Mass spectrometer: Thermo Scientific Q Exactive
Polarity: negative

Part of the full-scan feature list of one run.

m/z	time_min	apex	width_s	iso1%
152.884	4.28	7.4e4	18	-
92.899	4.28	4.6e4	37	-
182.002	4.28	4.6e4	156	-
131.091	4.28	4.1e4	50	-
115.004	4.28	3.7e4	30	-
171.004	4.31	1.1e5	60	-
252.055	4.31	1.0e5	38	-
198.935	4.31	8.7e4	59	-
202.929	4.31	5.5e4	53	-
224.008	4.33	1.5e5	65	-
200.932	4.33	1.3e5	57	-
78.986	4.33	4.5e4	7	-
237.003	4.33	4.3e4	117	-
80.965	4.35	6.4e4	69	-
226.005	4.38	8.2e4	62	-
130.060	4.38	4.0e4	34	-
183.999	4.40	4.8e4	66	-
124.052	4.55	2.2e5	10	-
205.062	4.60	3.8e5	9	9
187.051	4.60	1.0e5	10	-
148.040	4.62	3.6e5	126	-
241.039	4.62	6.5e4	10	-
91.030	4.62	4.0e4	15	-
109.041	4.75	1.7e5	43	-
136.040	4.75	7.6e4	16	-
158.127	4.75	6.2e4	25	-
568.996	4.84	4.7e4	22	-
158.046	4.87	2.3e5	13	-
335.125	4.89	1.8e5	24	18
371.102	4.92	8.2e4	28	-
283.084	4.92	4.1e4	34	-
184.062	4.94	8.9e4	24	-
118.970	4.94	3.9e4	119	-
305.115	4.97	5.0e4	25	-
514.285	5.09	4.1e4	63	-
70.927	5.29	4.4e4	40	-
885.550	5.33	5.7e4	63	-
627.991	5.33	3.9e4	47	-
758.502	5.41	5.4e4	74	-
759.501	5.43	4.3e4	60	-
649.500	5.46	3.6e4	28	-
70.965	5.48	5.3e4	34	-
141.029	5.48	5.2e4	35	-
143.028	5.58	4.7e4	20	-
195.889	5.60	3.9e4	16	-
72.923	5.60	3.7e4	16	-
301.108	5.63	8.9e4	26	-
620.003	5.63	5.1e4	83	-
704.500	5.63	4.9e4	53	-
589.326	5.63	4.1e4	20	-
333.110	5.67	4.2e4	49	-
194.066	5.67	3.8e4	67	-
335.125	5.72	1.5e5	31	17
916.512	5.72	5.1e4	13	-
627.990	5.72	4.3e4	17	-
371.102	5.75	8.9e4	26	-
919.507	5.75	3.7e4	39	-
948.006	5.77	4.1e4	17	-
499.323	5.77	3.7e4	13	-
593.501	5.80	5.4e4	105	-
728.006	5.80	5.3e4	39	-
768.666	5.80	5.0e4	10	-
494.484	5.80	4.2e4	51	-
650.498	5.87	4.0e4	19	-
947.008	5.89	4.5e4	69	-
799.342	5.89	4.0e4	10	-
358.480	5.99	4.5e4	25	-
355.485	5.99	4.1e4	55	-
250.145	5.99	3.7e4	10	-
330.980	6.01	5.7e4	71	-
703.502	6.04	5.2e4	60	-
819.005	6.06	5.3e4	23	-
944.512	6.06	4.9e4	13	-
677.999	6.06	4.5e4	71	-
198.970	6.06	3.7e4	39	-
705.499	6.09	4.0e4	14	-
540.497	6.11	6.5e4	67	-
644.327	6.11	4.7e4	17	-
704.500	6.11	4.2e4	25	-
248.080	6.13	7.0e4	38	-
534.325	6.13	6.2e4	15	-
924.346	6.13	6.1e4	13	-
676.002	6.13	5.3e4	51	-
978.016	6.13	4.1e4	7	-
70.965	6.16	6.9e4	13	-
143.028	6.16	6.8e4	13	-
141.030	6.16	6.4e4	13	-
196.064	6.16	5.4e4	13	-
72.963	6.16	4.9e4	13	-
549.996	6.18	7.8e4	17	-
696.332	6.18	6.8e4	33	-
589.991	6.18	4.7e4	19	-
167.054	6.21	6.2e4	43	-
205.039	6.21	5.8e4	27	-
925.013	6.23	7.3e4	32	-
757.504	6.23	6.6e4	96	-
624.661	6.23	6.1e4	12	-
732.666	6.23	5.8e4	53	-
755.506	6.23	5.5e4	100	-
136.040	6.25	4.0e4	10	-
463.488	6.25	3.8e4	13	-
180.947	6.28	4.2e4	111	-
168.136	6.30	9.9e4	45	-
121.053	6.30	4.7e4	34	-
167.998	6.33	8.9e4	27	-
467.982	6.33	5.2e4	23	-
932.257	6.33	4.8e4	10	-
511.999	6.33	4.0e4	9	-
269.212	6.33	3.9e4	16	-
393.278	6.35	1.3e5	122	-
876.004	6.35	7.1e4	65	-
945.510	6.35	6.1e4	13	-
500.655	6.35	5.5e4	7	-
365.247	6.37	8.3e4	108	-
676.001	6.37	7.7e4	29	-
227.087	6.37	7.4e4	29	-
586.663	6.37	6.0e4	39	-
187.039	6.37	5.9e4	56	-
838.340	6.37	5.5e4	64	-
323.011	6.37	5.3e4	46	-
929.006	6.37	5.1e4	29	-
870.015	6.37	4.4e4	13	-
379.491	6.37	3.7e4	7	-
161.047	6.40	9.2e4	22	-
925.678	6.40	7.6e4	49	-
916.512	6.40	5.3e4	27	-
945.343	6.42	6.9e4	33	-
821.004	6.42	5.8e4	42	-
691.339	6.42	5.7e4	30	-
494.483	6.42	4.7e4	11	-
108.046	6.45	1.4e5	40	-
167.997	6.45	9.0e4	45	-
221.041	6.45	8.0e4	46	-
234.981	6.45	4.2e4	24	-
106.041	6.49	4.2e5	6	-
219.141	6.49	5.6e4	43	-
891.007	6.49	5.2e4	32	-
372.304	6.52	7.6e4	116	-
944.511	6.52	5.9e4	27	-
89.043	6.52	5.0e4	40	-
889.511	6.52	4.8e4	20	-
183.061	6.54	2.6e5	50	-
179.094	6.54	7.3e4	20	-
165.078	6.57	3.2e5	23	-
203.052	6.57	2.2e5	23	-
586.664	6.57	7.8e4	7	-
728.672	6.57	6.1e4	24	112
945.509	6.57	5.8e4	17	-
534.990	6.57	5.5e4	29	-
893.006	6.57	4.8e4	16	-
217.068	6.57	4.3e4	11	-
840.669	6.59	1.1e5	44	-
215.071	6.59	1.0e5	17	-
656.669	6.59	6.7e4	21	-
207.044	6.59	5.8e4	33	-
763.342	6.59	5.3e4	20	-
118.001	6.59	3.8e4	11	-
293.176	6.61	1.3e5	42	-
693.669	6.61	5.2e4	10	-
108.057	6.61	4.0e4	14	-
137.083	6.64	1.2e5	23	-
218.934	6.64	5.7e4	43	-
703.501	6.66	4.7e4	16	-
251.115	6.68	6.8e4	19	-
202.058	6.71	5.9e4	21	-
924.346	6.71	4.6e4	14	-
221.053	6.73	4.2e4	26	-
132.954	6.76	5.4e4	173	-
149.024	6.78	9.6e4	27	-
919.507	6.78	7.1e4	40	-
679.663	6.80	8.3e4	27	-
461.658	6.83	1.1e5	17	-
945.343	6.83	1.1e5	30	-
892.505	6.83	5.5e4	14	-
179.035	6.83	5.4e4	6	-
140.922	6.85	1.0e5	85	-
839.503	6.85	8.3e4	54	-
534.326	6.85	6.0e4	17	-
732.998	6.85	5.4e4	23	-
70.927	6.88	9.8e4	85	-
142.918	6.88	9.8e4	85	-
555.323	6.88	9.0e4	21	-
87.946	6.88	8.5e4	69	-
72.923	6.88	7.9e4	95	-
195.889	6.88	7.8e4	85	-
406.991	6.90	1.5e5	41	-
802.671	6.90	1.2e5	19	-
804.668	6.90	9.4e4	17	-
392.319	6.90	7.6e4	59	-
639.001	6.90	7.5e4	29	-
836.009	6.92	4.2e5	36	73
836.675	6.92	2.6e5	60	118
241.031	6.92	1.8e5	16	-
252.055	6.92	1.1e5	6	-
622.665	6.92	8.9e4	54	-
171.056	6.92	6.8e4	14	-
982.009	6.92	6.8e4	21	-
500.988	6.95	3.5e5	24	-
693.336	6.95	3.3e5	53	-
838.672	6.95	3.2e5	53	93
